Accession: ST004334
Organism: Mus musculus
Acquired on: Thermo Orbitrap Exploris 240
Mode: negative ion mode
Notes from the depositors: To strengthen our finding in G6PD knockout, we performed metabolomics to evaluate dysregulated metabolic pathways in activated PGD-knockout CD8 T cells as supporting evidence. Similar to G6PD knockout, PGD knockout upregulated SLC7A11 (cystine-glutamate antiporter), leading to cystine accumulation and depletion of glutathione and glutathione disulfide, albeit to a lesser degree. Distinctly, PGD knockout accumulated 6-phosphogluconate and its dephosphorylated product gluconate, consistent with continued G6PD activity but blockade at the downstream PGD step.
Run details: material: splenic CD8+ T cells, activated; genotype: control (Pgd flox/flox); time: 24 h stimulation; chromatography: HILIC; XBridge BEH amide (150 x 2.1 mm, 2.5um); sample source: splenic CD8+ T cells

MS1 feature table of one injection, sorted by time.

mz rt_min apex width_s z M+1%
101.024 10.24 5.3e5 10 1 3
112.986 10.24 3.7e5 31 - -
201.026 10.24 2.5e5 46 - -
275.032 10.24 2.5e5 9 1 7
234.976 10.24 2.0e5 59 - -
153.017 10.24 1.5e5 13 - -
360.128 10.24 9.2e4 15 1 17
262.070 10.24 7.3e4 13 1 10
179.038 10.24 5.6e4 9 - -
217.030 10.27 6.6e5 14 1 5
366.108 10.27 4.9e5 21 - -
161.046 10.27 4.0e5 10 1 5
242.052 10.27 3.3e5 12 1 6
326.110 10.27 1.5e5 10 1 13
216.036 10.27 1.2e5 12 1 16
156.991 10.27 8.7e4 64 - -
99.045 10.27 6.6e4 22 - -
193.035 10.27 6.6e4 26 - -
202.049 10.27 3.8e4 12 - -
113.025 10.29 5.5e5 10 1 3
143.035 10.29 4.4e5 14 1 5
131.035 10.29 1.5e5 21 - -
142.020 10.29 7.1e4 66 - -
327.063 10.29 4.5e4 13 - -
181.966 10.29 3.8e4 10 - -
180.061 10.32 1.2e5 7 - -
283.030 10.32 6.0e4 23 - -
116.072 10.34 4.6e5 6 - -
218.010 10.34 4.5e4 14 - -
304.071 10.36 7.3e5 12 1 7
134.865 10.36 2.7e5 9 - -
136.863 10.36 6.2e4 21 - -
158.046 10.38 3.5e5 5 1 5
111.020 10.38 1.2e5 4 - -
129.019 10.38 8.0e4 8 - -
338.110 10.38 6.4e4 8 - -
181.029 10.38 4.0e4 10 - -
333.092 10.40 4.1e5 10 1 16
125.900 10.40 9.7e4 9 - -
289.102 10.40 4.8e4 10 - -
